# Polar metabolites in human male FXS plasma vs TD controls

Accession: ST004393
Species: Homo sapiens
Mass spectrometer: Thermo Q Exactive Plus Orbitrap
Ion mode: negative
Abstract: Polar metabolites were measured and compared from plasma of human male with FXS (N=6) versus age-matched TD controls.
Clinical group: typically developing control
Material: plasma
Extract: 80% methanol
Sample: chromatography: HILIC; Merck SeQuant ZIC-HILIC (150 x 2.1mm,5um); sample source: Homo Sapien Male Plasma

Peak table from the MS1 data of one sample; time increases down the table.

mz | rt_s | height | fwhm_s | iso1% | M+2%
144.066 | 225 | 9.5e4 | 76 | - | -
294.112 | 225 | 7.4e4 | 52 | - | -
156.056 | 226 | 3.2e5 | 29 | - | -
119.060 | 226 | 3.1e5 | 103 | - | -
255.100 | 226 | 1.6e5 | 13 | - | -
104.024 | 226 | 1.5e5 | 24 | - | -
242.105 | 226 | 1.5e5 | 22 | - | -
129.031 | 226 | 1.4e5 | 195 | - | -
137.046 | 226 | 1.2e5 | 14 | - | -
190.062 | 226 | 1.2e5 | 12 | - | -
94.040 | 226 | 1.0e5 | 14 | - | -
122.054 | 226 | 9.3e4 | 10 | - | -
187.098 | 226 | 9.1e4 | 53 | - | -
187.081 | 226 | 8.9e4 | 16 | - | -
130.050 | 226 | 8.6e4 | 23 | - | -
84.019 | 226 | 8.5e4 | 14 | - | -
92.013 | 226 | 8.2e4 | 6 | - | -
154.061 | 226 | 8.0e4 | 11 | - | -
174.041 | 226 | 7.7e4 | 10 | - | -
123.066 | 226 | 7.7e4 | 14 | - | -
170.081 | 226 | 7.5e4 | 6 | - | -
135.038 | 226 | 7.1e4 | 16 | - | -
186.066 | 226 | 6.8e4 | 6 | - | -
228.052 | 226 | 6.6e4 | 29 | - | -
188.082 | 226 | 6.4e4 | 6 | - | -
569.135 | 227 | 7.0e4 | 40 | - | -
144.029 | 228 | 1.1e5 | 20 | - | -
117.927 | 228 | 8.9e4 | 20 | - | -
103.998 | 228 | 7.8e4 | 37 | - | -
218.049 | 229 | 1.1e5 | 20 | - | -
167.034 | 231 | 4.9e5 | 13 | - | -
213.998 | 231 | 3.0e5 | 13 | - | -
100.998 | 231 | 1.2e5 | 12 | - | -
94.992 | 231 | 7.4e4 | 10 | - | -
154.983 | 231 | 6.9e4 | 6 | - | -
215.057 | 231 | 6.7e4 | 16 | - | -
257.078 | 231 | 1.1e5 | 23 | - | -
95.013 | 232 | 8.0e4 | 29 | - | -
378.032 | 232 | 7.8e4 | 16 | 14 | -
155.070 | 234 | 9.0e4 | 10 | - | -
152.034 | 234 | 8.8e4 | 50 | - | -
144.019 | 235 | 9.5e4 | 19 | - | -
195.067 | 235 | 8.3e4 | 19 | - | -
215.104 | 235 | 8.1e4 | 26 | - | -
190.061 | 235 | 7.7e4 | 6 | - | -
291.067 | 235 | 7.2e4 | 10 | 18 | -
224.057 | 235 | 6.7e4 | 4 | - | -
252.088 | 235 | 6.3e4 | 9 | - | -
136.990 | 237 | 2.8e5 | 16 | - | -
123.901 | 237 | 2.4e5 | 6 | - | -
90.970 | 237 | 2.1e5 | 14 | - | -
148.014 | 237 | 1.8e5 | 212 | - | -
187.006 | 237 | 1.1e5 | 17 | - | -
313.931 | 237 | 1.1e5 | 4 | - | -
168.049 | 237 | 1.0e5 | 62 | - | -
127.039 | 237 | 8.4e4 | 139 | - | -
283.056 | 238 | 3.3e5 | 24 | 36 | -
230.997 | 238 | 1.3e5 | 10 | - | -
277.074 | 238 | 9.9e4 | 24 | 38 | -
567.119 | 238 | 2.2e5 | 26 | - | -
142.065 | 239 | 6.8e5 | 20 | - | -
186.055 | 239 | 5.6e5 | 20 | - | -
179.034 | 239 | 2.3e5 | 19 | - | -
107.049 | 239 | 1.2e5 | 23 | - | -
164.034 | 239 | 8.5e4 | 6 | - | -
115.014 | 241 | 1.7e5 | 11 | - | -
176.046 | 241 | 1.6e5 | 24 | - | -
284.064 | 241 | 1.5e5 | 33 | 28 | -
104.024 | 241 | 1.5e5 | 10 | - | -
203.057 | 241 | 1.4e5 | 16 | - | -
137.071 | 241 | 1.1e5 | 33 | - | -
147.055 | 241 | 1.1e5 | 27 | - | -
189.041 | 241 | 1.0e5 | 20 | - | -
180.077 | 241 | 1.0e5 | 27 | - | -
175.025 | 241 | 9.9e4 | 56 | - | -
146.046 | 241 | 9.5e4 | 6 | - | -
126.030 | 241 | 8.9e4 | 10 | - | -
141.029 | 241 | 8.9e4 | 7 | - | -
197.057 | 241 | 8.0e4 | 6 | - | -
220.084 | 241 | 7.9e4 | 9 | - | -
123.066 | 241 | 7.7e4 | 7 | - | -
216.052 | 241 | 7.3e4 | 6 | - | -
139.014 | 241 | 7.3e4 | 7 | - | -
568.122 | 241 | 6.5e4 | 29 | - | -
213.089 | 242 | 4.4e5 | 30 | - | -
108.038 | 242 | 3.7e5 | 29 | - | -
190.073 | 242 | 3.6e5 | 9 | - | -
96.055 | 242 | 3.2e5 | 43 | - | -
212.094 | 242 | 3.0e5 | 53 | - | -
89.013 | 242 | 2.8e5 | 30 | - | -
164.082 | 242 | 2.7e5 | 66 | - | -
174.066 | 242 | 2.6e5 | 30 | - | -
120.019 | 242 | 2.6e5 | 30 | - | -
191.057 | 242 | 2.3e5 | 30 | - | -
158.035 | 242 | 2.1e5 | 29 | - | -
113.034 | 242 | 2.0e5 | 98 | - | -
158.071 | 242 | 2.0e5 | 30 | - | -
211.073 | 242 | 2.0e5 | 30 | - | -
162.030 | 242 | 1.8e5 | 13 | - | -
115.050 | 242 | 1.6e5 | 40 | - | -
185.046 | 242 | 1.6e5 | 66 | - | -
201.089 | 242 | 1.4e5 | 7 | - | -
122.071 | 242 | 1.4e5 | 142 | - | -
119.043 | 242 | 1.3e5 | 17 | - | -
306.058 | 242 | 1.3e5 | 25 | - | -
197.083 | 242 | 1.3e5 | 29 | - | -
158.054 | 242 | 1.2e5 | 39 | - | -
117.045 | 242 | 1.2e5 | 45 | - | -
136.998 | 242 | 1.2e5 | 182 | - | -
218.068 | 242 | 1.2e5 | 45 | - | -
240.089 | 242 | 1.2e5 | 22 | - | -
79.029 | 242 | 1.1e5 | 26 | - | -
100.998 | 242 | 1.1e5 | 9 | - | -
94.040 | 242 | 1.1e5 | 10 | - | -
187.073 | 242 | 1.1e5 | 14 | - | -
144.019 | 242 | 1.1e5 | 6 | - | -
137.046 | 242 | 1.1e5 | 10 | - | -
106.036 | 242 | 1.0e5 | 10 | - | -
165.066 | 242 | 8.8e4 | 29 | - | -
106.043 | 242 | 8.7e4 | 10 | - | -
103.998 | 242 | 8.4e4 | 50 | - | -
107.060 | 242 | 8.3e4 | 7 | - | -
149.071 | 242 | 8.3e4 | 24 | - | -
153.066 | 242 | 8.2e4 | 23 | - | -
125.071 | 242 | 8.1e4 | 24 | - | -
187.081 | 242 | 7.8e4 | 6 | - | -
149.082 | 242 | 7.7e4 | 13 | - | -
219.088 | 242 | 7.6e4 | 7 | - | -
186.041 | 242 | 7.6e4 | 16 | - | -
135.038 | 242 | 7.3e4 | 6 | - | -
278.116 | 242 | 7.1e4 | 162 | - | -
199.098 | 242 | 7.0e4 | 7 | - | -
84.044 | 242 | 7.0e4 | 22 | - | -
152.082 | 242 | 6.3e4 | 6 | - | -
613.124 | 243 | 1.0e5 | 26 | - | -
76.003 | 244 | 3.0e5 | 9 | - | -
215.093 | 244 | 1.2e5 | 7 | - | -
160.070 | 244 | 1.1e5 | 19 | - | -
178.073 | 244 | 1.1e5 | 11 | - | -
84.019 | 244 | 1.0e5 | 7 | - | -
282.111 | 244 | 8.9e4 | 7 | - | -
153.018 | 244 | 7.9e4 | 14 | - | -
221.067 | 244 | 7.3e4 | 6 | - | -
215.068 | 244 | 6.5e4 | 6 | - | -
148.039 | 245 | 7.9e4 | 26 | - | -
134.972 | 247 | 9.6e4 | 30 | - | -
227.997 | 248 | 2.4e5 | 10 | 6 | -
109.028 | 248 | 1.7e5 | 22 | - | -
300.076 | 248 | 1.1e5 | 23 | 44 | -
154.086 | 249 | 8.1e4 | 50 | - | -
156.066 | 251 | 6.5e4 | 7 | - | -
162.041 | 252 | 9.7e4 | 36 | - | -
197.083 | 252 | 7.9e4 | 10 | - | -
114.018 | 254 | 5.4e5 | 65 | - | -
94.003 | 254 | 3.4e5 | 42 | - | -
112.039 | 254 | 1.9e5 | 301 | - | -
167.057 | 254 | 1.5e5 | 285 | - | -
137.046 | 254 | 1.4e5 | 14 | - | -
126.019 | 254 | 1.2e5 | 102 | - | -
94.040 | 254 | 1.2e5 | 12 | - | -
115.029 | 254 | 9.5e4 | 12 | - | -
178.073 | 254 | 9.4e4 | 14 | - | -
172.051 | 254 | 9.2e4 | 10 | - | -
106.036 | 254 | 9.0e4 | 14 | - | -
141.029 | 254 | 8.8e4 | 13 | - | -
123.030 | 254 | 8.3e4 | 12 | - | -
144.019 | 254 | 8.1e4 | 16 | - | -
206.068 | 254 | 7.9e4 | 7 | - | -
164.065 | 254 | 7.9e4 | 6 | - | -
186.041 | 254 | 7.9e4 | 7 | - | -
192.077 | 254 | 7.6e4 | 12 | - | -
94.982 | 254 | 7.2e4 | 9 | - | -
123.066 | 254 | 7.1e4 | 7 | - | -
187.081 | 254 | 6.8e4 | 9 | - | -
220.101 | 255 | 4.1e5 | 19 | - | -
94.971 | 255 | 2.8e5 | 16 | - | -
149.054 | 255 | 1.0e5 | 12 | - | -
151.006 | 255 | 9.8e4 | 12 | - | -
187.073 | 255 | 9.6e4 | 10 | - | -
106.048 | 255 | 7.8e4 | 12 | - | -
125.071 | 255 | 7.4e4 | 9 | - | -
217.084 | 255 | 7.3e4 | 6 | - | -
138.055 | 255 | 7.2e4 | 36 | - | -
215.068 | 255 | 6.8e4 | 6 | - | -
132.011 | 257 | 4.3e5 | 16 | - | -
207.087 | 257 | 1.5e5 | 20 | - | -
303.072 | 257 | 9.0e4 | 17 | - | -
160.061 | 258 | 4.3e5 | 22 | - | -
189.033 | 258 | 1.7e5 | 22 | - | -
210.931 | 258 | 1.3e5 | 37 | - | -
154.061 | 258 | 8.2e4 | 16 | - | -
221.104 | 258 | 7.2e4 | 24 | - | -
629.119 | 258 | 6.8e4 | 23 | - | -
112.970 | 258 | 6.6e4 | 6 | - | -
305.978 | 258 | 1.5e5 | 13 | - | -
314.056 | 260 | 1.8e5 | 20 | 36 | -
234.921 | 260 | 1.3e5 | 40 | - | -
195.033 | 261 | 3.4e5 | 14 | - | -
212.067 | 261 | 9.3e4 | 6 | - | -
215.104 | 261 | 8.6e4 | 30 | - | -
370.869 | 261 | 8.2e4 | 70 | - | -
230.068 | 262 | 1.2e5 | 59 | - | -
293.891 | 262 | 1.1e5 | 41 | - | -
175.024 | 262 | 8.0e4 | 7 | - | -
143.070 | 262 | 7.0e4 | 10 | - | -
166.050 | 264 | 8.8e4 | 52 | - | -
110.957 | 264 | 8.2e4 | 11 | - | -
117.927 | 264 | 8.0e4 | 37 | - | -
311.902 | 264 | 6.6e4 | 43 | - | -
310.902 | 264 | 2.9e5 | 37 | - | -
292.892 | 265 | 4.5e5 | 37 | - | -
139.006 | 265 | 2.3e5 | 67 | - | -
294.889 | 265 | 8.1e4 | 44 | - | -
149.994 | 265 | 7.8e4 | 23 | - | -
288.909 | 265 | 7.2e4 | 46 | - | -
224.057 | 266 | 6.4e4 | 13 | - | -
106.980 | 267 | 5.4e5 | 156 | - | -
109.003 | 267 | 5.2e5 | 121 | - | -
218.103 | 267 | 4.3e5 | 23 | - | -
180.041 | 267 | 2.5e5 | 26 | - | -
166.061 | 267 | 2.1e5 | 10 | - | -
98.035 | 267 | 1.6e5 | 6 | - | -
174.055 | 267 | 1.6e5 | 14 | - | -
140.045 | 267 | 1.6e5 | 10 | - | -
205.073 | 267 | 1.6e5 | 34 | - | -
97.003 | 267 | 1.6e5 | 9 | - | -
121.003 | 267 | 1.3e5 | 10 | - | -
137.046 | 267 | 1.2e5 | 7 | - | -
123.030 | 267 | 1.2e5 | 7 | - | -
187.073 | 267 | 1.0e5 | 19 | - | -
137.071 | 267 | 1.0e5 | 17 | - | -
192.077 | 267 | 9.6e4 | 6 | - | -
219.088 | 267 | 9.2e4 | 47 | - | -
165.066 | 267 | 9.1e4 | 21 | - | -
187.081 | 267 | 8.3e4 | 6 | - | -
126.030 | 267 | 8.2e4 | 17 | - | -
218.996 | 268 | 5.2e5 | 16 | - | -
188.057 | 268 | 3.2e5 | 19 | - | -
164.046 | 268 | 3.1e5 | 10 | - | -
104.024 | 268 | 1.6e5 | 6 | - | -
108.032 | 268 | 1.4e5 | 4 | - | -
155.045 | 268 | 1.4e5 | 32 | - | -
221.030 | 268 | 1.3e5 | 12 | - | -
149.054 | 268 | 1.2e5 | 6 | - | -
158.054 | 268 | 1.2e5 | 9 | - | -
172.051 | 268 | 1.1e5 | 9 | - | -
180.077 | 268 | 9.3e4 | 22 | - | -
72.008 | 268 | 8.7e4 | 6 | - | -
148.039 | 268 | 7.8e4 | 13 | - | -
149.071 | 268 | 7.5e4 | 11 | - | -
121.059 | 268 | 7.5e4 | 7 | - | -
194.045 | 270 | 2.8e5 | 19 | - | -
174.961 | 270 | 1.0e5 | 37 | - | -
168.049 | 270 | 7.6e4 | 26 | - | -
208.976 | 271 | 9.6e4 | 6 | - | -
143.070 | 272 | 6.8e4 | 9 | - | -
94.976 | 274 | 8.1e4 | 9 | - | -
126.055 | 275 | 1.1e5 | 46 | - | -
103.002 | 275 | 9.8e4 | 14 | - | -
225.063 | 276 | 2.5e5 | 23 | - | -
127.050 | 277 | 3.7e5 | 27 | - | -
135.970 | 277 | 3.5e5 | 169 | - | -
213.078 | 277 | 1.3e5 | 132 | - | -
212.057 | 277 | 9.2e4 | 10 | - | -
106.048 | 277 | 8.2e4 | 9 | - | -
123.901 | 277 | 6.6e4 | 26 | - | -
166.017 | 278 | 6.0e5 | 19 | 10 | -
171.077 | 278 | 4.0e5 | 24 | - | -
171.040 | 278 | 3.9e5 | 20 | - | -
130.050 | 278 | 3.4e5 | 26 | - | -
122.975 | 278 | 2.9e5 | 72 | - | -
113.047 | 278 | 1.3e5 | 13 | - | -
123.030 | 278 | 9.6e4 | 9 | - | -
94.040 | 278 | 9.5e4 | 7 | - | -
99.044 | 278 | 8.9e4 | 50 | - | -
180.077 | 278 | 8.0e4 | 11 | - | -
162.066 | 280 | 6.0e5 | 13 | - | -
172.062 | 280 | 5.6e5 | 11 | - | -
189.077 | 280 | 5.4e5 | 11 | - | -
177.077 | 280 | 5.2e5 | 66 | - | -
202.073 | 280 | 4.5e5 | 24 | - | -
160.051 | 280 | 4.3e5 | 11 | - | -
216.089 | 280 | 4.0e5 | 23 | - | -
158.046 | 280 | 3.7e5 | 10 | - | -
116.024 | 280 | 3.6e5 | 11 | - | -
201.078 | 280 | 3.0e5 | 19 | - | -
133.059 | 280 | 2.8e5 | 13 | - | -
200.094 | 280 | 2.8e5 | 23 | - | -
89.013 | 280 | 2.3e5 | 13 | - | -
182.053 | 280 | 2.3e5 | 19 | - | -
178.061 | 280 | 2.2e5 | 11 | - | -
142.040 | 280 | 2.0e5 | 11 | - | -
169.051 | 280 | 1.8e5 | 21 | - | -
147.030 | 280 | 1.8e5 | 11 | - | -
223.073 | 280 | 1.7e5 | 10 | - | -
177.041 | 280 | 1.7e5 | 11 | - | -
98.035 | 280 | 1.6e5 | 11 | - | -
199.073 | 280 | 1.6e5 | 11 | - | -
115.014 | 280 | 1.6e5 | 10 | - | -
97.003 | 280 | 1.4e5 | 10 | - | -
172.051 | 280 | 1.4e5 | 10 | - | -
100.003 | 280 | 1.3e5 | 26 | - | -
217.073 | 280 | 1.2e5 | 10 | - | -
115.050 | 280 | 1.2e5 | 17 | - | -
218.068 | 280 | 1.2e5 | 10 | - | -
158.054 | 280 | 1.2e5 | 9 | - | -
130.013 | 280 | 1.2e5 | 14 | - | -
122.054 | 280 | 1.1e5 | 10 | - | -
189.041 | 280 | 1.1e5 | 20 | - | -
92.032 | 280 | 1.1e5 | 11 | - | -
106.036 | 280 | 1.1e5 | 7 | - | -
135.038 | 280 | 1.1e5 | 9 | - | -
169.061 | 280 | 1.0e5 | 11 | - | -
79.029 | 280 | 9.6e4 | 11 | - | -
160.070 | 280 | 9.5e4 | 11 | - | -
240.100 | 280 | 9.5e4 | 17 | - | -
190.061 | 280 | 9.5e4 | 21 | - | -
164.057 | 280 | 9.5e4 | 10 | - | -
139.014 | 280 | 9.3e4 | 19 | - | -
192.077 | 280 | 9.3e4 | 9 | - | -
220.084 | 280 | 9.2e4 | 9 | - | -
187.098 | 280 | 9.0e4 | 7 | - | -
136.014 | 280 | 8.8e4 | 9 | - | -
164.065 | 280 | 8.8e4 | 14 | - | -
163.050 | 280 | 8.5e4 | 6 | - | -
215.068 | 280 | 7.9e4 | 13 | - | -
167.045 | 280 | 7.8e4 | 65 | - | -
164.034 | 280 | 7.6e4 | 7 | - | -
149.054 | 280 | 7.4e4 | 9 | - | -
197.057 | 280 | 7.1e4 | 9 | - | -
195.067 | 280 | 6.6e4 | 9 | - | -
203.067 | 281 | 2.1e5 | 20 | - | -
252.100 | 281 | 1.2e5 | 30 | - | -
253.084 | 281 | 1.2e5 | 33 | - | -
269.116 | 281 | 1.1e5 | 36 | - | -
153.066 | 281 | 9.1e4 | 32 | - | -
231.100 | 281 | 8.5e4 | 6 | - | -
217.084 | 281 | 8.1e4 | 9 | - | -
215.057 | 281 | 7.7e4 | 34 | - | -
150.041 | 281 | 7.3e4 | 10 | - | -
276.100 | 281 | 7.1e4 | 4 | - | -
355.016 | 281 | 1.2e5 | 16 | 11 | -
170.081 | 282 | 9.2e4 | 39 | - | -
197.092 | 282 | 7.6e4 | 20 | - | -
137.986 | 282 | 7.3e4 | 6 | - | -
163.039 | 284 | 1.1e5 | 20 | - | -
343.073 | 285 | 2.3e5 | 19 | 23 | -
425.121 | 285 | 1.3e5 | 11 | 26 | -
140.034 | 285 | 1.2e5 | 117 | - | -
94.982 | 285 | 9.5e4 | 6 | - | -
137.023 | 285 | 9.5e4 | 6 | - | -
123.901 | 285 | 7.1e4 | 9 | - | -
123.044 | 287 | 2.4e5 | 44 | - | -
196.028 | 287 | 2.0e5 | 14 | - | -
144.066 | 287 | 1.6e5 | 31 | - | -
244.066 | 287 | 1.3e5 | 15 | - | -
173.092 | 287 | 8.2e4 | 24 | - | -
144.029 | 287 | 7.2e4 | 6 | - | -
181.061 | 287 | 6.8e4 | 10 | - | -
207.088 | 287 | 6.6e4 | 13 | - | -
555.239 | 287 | 9.8e4 | 17 | - | -
110.023 | 288 | 3.1e5 | 279 | - | -
212.094 | 288 | 3.1e5 | 17 | - | -
228.089 | 288 | 3.0e5 | 12 | - | -
200.057 | 288 | 2.9e5 | 17 | - | -
142.050 | 288 | 2.9e5 | 43 | - | -
191.093 | 288 | 2.2e5 | 16 | - | -
162.078 | 288 | 2.1e5 | 20 | - | -
199.062 | 288 | 1.9e5 | 16 | - | -
205.072 | 288 | 1.6e5 | 19 | - | -
176.082 | 288 | 1.6e5 | 14 | - | -
115.029 | 288 | 1.5e5 | 13 | - | -
147.055 | 288 | 1.1e5 | 20 | - | -
170.046 | 288 | 1.1e5 | 17 | - | -
79.029 | 288 | 1.0e5 | 17 | - | -
212.057 | 288 | 9.9e4 | 20 | - | -
215.093 | 288 | 9.7e4 | 17 | - | -
192.077 | 288 | 9.7e4 | 16 | - | -
222.078 | 288 | 9.6e4 | 16 | - | -
158.054 | 288 | 9.4e4 | 16 | - | -
189.041 | 288 | 9.0e4 | 16 | - | -
149.082 | 288 | 8.6e4 | 11 | - | -
175.025 | 288 | 8.5e4 | 21 | - | -
135.038 | 288 | 7.8e4 | 10 | - | -
254.105 | 288 | 7.8e4 | 52 | - | -
95.013 | 288 | 7.5e4 | 63 | - | -
137.071 | 288 | 7.4e4 | 19 | - | -
217.108 | 288 | 6.9e4 | 6 | - | -
238.073 | 288 | 6.5e4 | 7 | - | -
268.095 | 288 | 6.4e4 | 21 | - | -
279.039 | 288 | 5.5e5 | 15 | - | -
281.036 | 288 | 2.0e5 | 14 | 12 | -
306.058 | 288 | 1.7e5 | 16 | - | -
583.114 | 288 | 1.0e5 | 21 | 29 | -
599.145 | 288 | 8.8e4 | 19 | 31 | -
569.255 | 288 | 8.2e4 | 19 | 32 | -
291.053 | 290 | 1.7e5 | 20 | 32 | -
381.007 | 290 | 1.1e5 | 19 | - | -
167.034 | 290 | 1.1e5 | 14 | - | -
133.991 | 290 | 1.0e5 | 41 | - | -
